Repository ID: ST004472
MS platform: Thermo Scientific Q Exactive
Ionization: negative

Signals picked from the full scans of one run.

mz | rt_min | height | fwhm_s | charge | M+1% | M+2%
314.119 | 12.29 | 1.4e5 | 33 | - | - | -
243.090 | 12.29 | 1.3e5 | 29 | - | - | -
222.946 | 12.29 | 1.3e5 | 6 | - | - | -
104.062 | 12.29 | 1.3e5 | 31 | - | - | -
167.135 | 12.29 | 1.2e5 | 4 | - | - | -
145.062 | 12.29 | 1.0e5 | 8 | - | - | -
74.999 | 12.29 | 5.9e5 | 7 | - | - | -
114.056 | 12.29 | 2.6e5 | 7 | - | - | -
73.020 | 12.30 | 4.5e5 | 12 | - | - | -
83.025 | 12.30 | 3.6e5 | 4 | - | - | -
245.224 | 12.30 | 1.3e5 | 5 | - | - | -
223.020 | 12.30 | 1.3e5 | 33 | - | - | -
89.024 | 12.30 | 6.2e5 | 3 | - | - | -
77.015 | 12.30 | 1.5e5 | 40 | - | - | -
118.083 | 12.30 | 1.5e5 | 3 | - | - | -
243.081 | 12.30 | 1.4e5 | 25 | - | - | -
73.029 | 12.31 | 4.7e5 | 3 | - | - | -
104.034 | 12.31 | 4.9e5 | 17 | - | - | -
205.051 | 12.32 | 1.0e5 | 35 | - | - | -
290.088 | 12.32 | 1.4e5 | 8 | - | - | -
115.040 | 12.33 | 4.1e5 | 7 | - | - | -
83.025 | 12.33 | 3.8e5 | 1 | - | - | -
89.024 | 12.34 | 5.5e5 | 2 | 1 | 12 | -
156.027 | 12.34 | 1.5e5 | 16 | - | - | -
184.998 | 12.36 | 3.3e5 | 5 | - | - | -
76.039 | 12.36 | 2.7e5 | 12 | - | - | -
102.056 | 12.36 | 2.5e5 | 9 | - | - | -
74.044 | 12.36 | 2.1e5 | 10 | - | - | -
212.068 | 12.36 | 1.9e5 | 38 | - | - | -
105.072 | 12.36 | 1.3e5 | 7 | - | - | -
89.024 | 12.37 | 6.1e5 | 2 | - | - | -
138.019 | 12.37 | 4.2e5 | 13 | - | - | -
83.025 | 12.37 | 4.0e5 | 3 | - | - | -
158.082 | 12.37 | 1.0e5 | 69 | - | - | -
184.994 | 12.38 | 7.9e5 | 6 | - | - | -
135.045 | 12.38 | 2.1e5 | 158 | - | - | -
220.946 | 12.38 | 4.0e5 | 7 | - | - | -
115.076 | 12.38 | 2.6e5 | 11 | - | - | -
244.973 | 12.38 | 2.5e5 | 13 | - | - | -
87.045 | 12.38 | 1.8e5 | 78 | - | - | -
247.945 | 12.38 | 1.5e5 | 11 | - | - | -
105.003 | 12.38 | 1.1e5 | 9 | - | - | -
228.081 | 12.39 | 3.6e5 | 18 | - | - | -
134.047 | 12.39 | 3.6e5 | 2 | - | - | -
389.290 | 12.42 | 1.6e5 | 51 | - | - | -
92.007 | 12.42 | 2.0e5 | 7 | - | - | -
244.977 | 12.42 | 1.7e5 | 3 | - | - | -
74.044 | 12.42 | 1.3e5 | 3 | - | - | -
265.082 | 12.43 | 4.8e5 | 7 | 1 | 13 | -
414.164 | 12.43 | 1.2e5 | 14 | - | - | -
247.950 | 12.44 | 1.2e5 | 4 | - | - | -
281.248 | 12.44 | 4.0e5 | 2 | - | - | -
279.232 | 12.44 | 1.8e5 | 2 | - | - | -
200.020 | 12.45 | 7.0e5 | 7 | - | - | -
227.086 | 12.45 | 3.1e5 | 48 | - | - | -
114.056 | 12.46 | 2.9e5 | 14 | - | - | -
102.056 | 12.46 | 2.7e5 | 5 | - | - | -
156.030 | 12.46 | 1.6e5 | 7 | - | - | -
112.040 | 12.46 | 1.9e5 | 9 | - | - | -
184.997 | 12.47 | 5.7e5 | 7 | - | - | -
185.158 | 12.47 | 3.9e5 | 2 | - | - | -
220.949 | 12.47 | 2.6e5 | 4 | - | - | -
221.160 | 12.47 | 2.3e5 | 2 | - | - | -
92.063 | 12.47 | 1.5e5 | 2 | - | - | -
74.004 | 12.47 | 1.1e5 | 7 | - | - | -
185.155 | 12.49 | 3.7e5 | 3 | - | - | -
74.999 | 12.49 | 2.7e5 | 4 | - | - | -
244.971 | 12.49 | 9.9e4 | 3 | - | - | -
125.018 | 12.49 | 4.9e5 | 19 | 1 | 7 | -
92.062 | 12.49 | 1.4e5 | 3 | - | - | -
245.219 | 12.49 | 1.3e5 | 4 | - | - | -
98.007 | 12.50 | 2.3e5 | 17 | - | - | -
248.197 | 12.51 | 1.1e5 | 7 | - | - | -
184.994 | 12.52 | 3.1e5 | 6 | - | - | -
220.945 | 12.52 | 1.8e5 | 6 | - | - | -
116.972 | 12.53 | 2.6e5 | 61 | - | - | -
253.086 | 12.53 | 1.8e5 | 9 | - | - | -
92.928 | 12.53 | 1.3e5 | 17 | - | - | -
221.155 | 12.53 | 1.1e5 | 3 | - | - | -
119.947 | 12.62 | 2.6e5 | 18 | - | - | -
362.102 | 12.62 | 1.5e5 | 7 | - | - | -
224.023 | 12.67 | 3.8e5 | 9 | 1 | 11 | -
115.076 | 12.67 | 2.4e5 | 71 | - | - | -
102.056 | 12.69 | 4.0e5 | 24 | - | - | -
259.129 | 12.70 | 4.2e5 | 15 | 1 | 12 | -
95.033 | 12.71 | 2.7e5 | 13 | - | - | -
261.067 | 12.73 | 1.3e5 | 18 | - | - | -
152.986 | 12.73 | 1.1e5 | 9 | - | - | -
254.015 | 12.73 | 1.1e5 | 36 | - | - | -
304.061 | 12.76 | 2.1e5 | 18 | - | - | -
330.020 | 12.76 | 2.6e5 | 8 | 1 | 9 | -
327.046 | 12.76 | 1.7e5 | 9 | 1 | 11 | -
303.001 | 12.76 | 1.3e5 | 9 | - | - | -
220.028 | 12.76 | 1.1e5 | 8 | - | - | -
491.093 | 12.76 | 1.1e5 | 5 | - | - | -
513.075 | 12.76 | 9.9e4 | 6 | - | - | -
229.991 | 12.82 | 3.2e5 | 11 | 1 | 9 | -
101.061 | 12.82 | 2.3e5 | 4 | - | - | -
320.073 | 12.83 | 9.9e4 | 10 | - | - | -
265.083 | 12.83 | 4.6e5 | 9 | - | - | -
166.996 | 12.83 | 2.2e5 | 11 | - | - | -
253.086 | 12.85 | 2.4e5 | 9 | - | - | -
290.088 | 12.86 | 1.6e5 | 8 | - | - | -
251.973 | 12.86 | 1.1e5 | 10 | - | - | -
145.071 | 12.89 | 1.7e5 | 6 | - | - | -
78.035 | 12.89 | 1.0e5 | 8 | - | - | -
141.070 | 12.90 | 1.0e5 | 13 | - | - | -
225.013 | 12.91 | 1.5e5 | 8 | - | - | -
269.002 | 12.91 | 6.6e5 | 8 | 1 | 8 | -
309.040 | 12.94 | 3.2e5 | 9 | - | - | -
376.066 | 12.95 | 1.3e5 | 7 | 1 | 14 | -
143.991 | 12.95 | 9.8e4 | 18 | - | - | -
99.006 | 12.98 | 2.7e5 | 66 | - | - | -
243.092 | 12.98 | 1.2e5 | 9 | - | - | -
156.023 | 12.98 | 1.1e5 | 8 | - | - | -
235.953 | 12.99 | 4.3e5 | 31 | - | - | -
362.102 | 12.99 | 1.4e5 | 8 | 1 | 18 | -
124.010 | 13.00 | 1.2e5 | 9 | - | - | -
136.891 | 13.01 | 2.6e5 | 58 | - | - | -
208.934 | 13.01 | 2.0e5 | 10 | - | - | -
212.067 | 13.01 | 1.8e5 | 8 | - | - | -
250.981 | 13.01 | 1.7e5 | 13 | - | - | -
92.928 | 13.01 | 1.6e5 | 4 | - | - | -
94.925 | 13.01 | 1.2e5 | 2 | - | - | -
131.046 | 13.04 | 2.2e5 | 8 | - | - | -
224.023 | 13.07 | 4.8e5 | 8 | - | - | -
278.000 | 13.07 | 4.7e5 | 18 | - | - | -
172.958 | 13.07 | 1.3e5 | 40 | - | - | -
253.086 | 13.10 | 3.5e5 | 9 | - | - | -
152.986 | 13.10 | 1.6e5 | 9 | - | - | -
141.070 | 13.10 | 1.3e5 | 11 | - | - | -
190.015 | 13.10 | 1.1e5 | 18 | - | - | -
192.990 | 13.10 | 1.1e5 | 9 | - | - | -
292.080 | 13.13 | 1.3e5 | 9 | - | - | -
144.959 | 13.16 | 4.4e5 | 11 | - | - | -
229.991 | 13.16 | 3.3e5 | 11 | - | - | -
166.996 | 13.16 | 2.3e5 | 8 | - | - | -
332.992 | 13.16 | 1.9e5 | 6 | - | - | -
100.992 | 13.16 | 1.2e5 | 12 | - | - | -
313.018 | 13.16 | 1.2e5 | 7 | - | - | -
143.021 | 13.16 | 1.0e5 | 65 | - | - | -
368.076 | 13.16 | 9.9e4 | 14 | - | - | -
269.002 | 13.19 | 4.9e5 | 9 | 1 | 8 | -
78.035 | 13.19 | 2.3e5 | 7 | - | - | -
227.936 | 13.19 | 1.9e5 | 9 | - | - | -
225.012 | 13.19 | 1.4e5 | 7 | - | - | -
142.020 | 13.22 | 4.3e5 | 111 | - | - | -
140.089 | 13.22 | 1.2e5 | 6 | - | - | -
125.900 | 13.22 | 1.1e5 | 6 | - | - | -
151.018 | 13.22 | 1.0e5 | 19 | - | - | -
83.025 | 13.23 | 8.0e5 | 74 | - | - | -
277.049 | 13.23 | 1.5e5 | 10 | - | - | -
118.090 | 13.25 | 1.5e5 | 8 | - | - | -
140.963 | 13.25 | 1.3e5 | 23 | - | - | -
249.052 | 13.28 | 1.9e5 | 8 | - | - | -
245.114 | 13.28 | 1.6e5 | 15 | 1 | 21 | -
153.981 | 13.28 | 1.3e5 | 10 | - | - | -
280.028 | 13.28 | 1.1e5 | 14 | - | - | -
118.014 | 13.28 | 1.0e5 | 6 | - | - | -
125.900 | 13.30 | 1.3e5 | 6 | - | - | -
259.091 | 13.32 | 8.1e5 | 11 | 1 | 9 | -
119.976 | 13.32 | 3.8e5 | 26 | - | - | -
198.061 | 13.32 | 3.3e5 | 24 | 1 | 17 | -
304.134 | 13.32 | 3.2e5 | 10 | - | - | -
292.016 | 13.32 | 2.4e5 | 14 | - | - | -
100.004 | 13.32 | 1.1e5 | 38 | - | - | -
200.054 | 13.34 | 7.6e5 | 17 | 1 | 8 | -
320.047 | 13.34 | 2.0e5 | 19 | - | - | -
176.009 | 13.34 | 1.8e5 | 13 | - | - | -
398.123 | 13.34 | 1.7e5 | 17 | - | - | -
119.048 | 13.34 | 1.5e5 | 17 | - | - | -
334.063 | 13.34 | 1.4e5 | 12 | - | - | -
374.094 | 13.34 | 1.4e5 | 11 | - | - | -
356.171 | 13.34 | 1.1e5 | 53 | - | - | -
237.109 | 13.34 | 1.1e5 | 11 | - | - | -
158.043 | 13.34 | 1.0e5 | 16 | - | - | -
247.990 | 13.34 | 1.0e5 | 17 | - | - | -
72.009 | 13.36 | 8.6e5 | 17 | - | - | -
302.045 | 13.36 | 4.0e5 | 14 | 1 | 9 | 12
123.902 | 13.36 | 3.7e5 | 37 | - | - | -
114.936 | 13.36 | 2.0e5 | 41 | - | - | -
200.067 | 13.36 | 1.5e5 | 26 | - | - | -
260.062 | 13.36 | 1.1e5 | 18 | - | - | -
115.040 | 13.39 | 6.9e5 | 89 | 1 | 6 | -
308.098 | 13.39 | 4.3e5 | 15 | 1 | 15 | -
145.050 | 13.39 | 3.4e5 | 13 | - | - | -
132.868 | 13.39 | 3.0e5 | 12 | - | - | -
273.052 | 13.39 | 3.0e5 | 8 | - | - | -
134.865 | 13.39 | 2.0e5 | 8 | - | - | -
148.991 | 13.39 | 1.7e5 | 6 | - | - | -
135.030 | 13.39 | 1.4e5 | 31 | - | - | -
207.080 | 13.39 | 1.3e5 | 7 | - | - | -
224.803 | 13.39 | 1.2e5 | 9 | - | - | -
125.900 | 13.39 | 1.1e5 | 9 | - | - | -
202.072 | 13.41 | 3.6e5 | 8 | 1 | 11 | -
203.023 | 13.41 | 3.0e5 | 61 | - | - | -
231.098 | 13.41 | 2.6e5 | 12 | - | - | -
116.928 | 13.41 | 2.4e5 | 35 | - | - | -
86.024 | 13.41 | 1.7e5 | 36 | - | - | -
141.071 | 13.41 | 1.2e5 | 18 | - | - | -
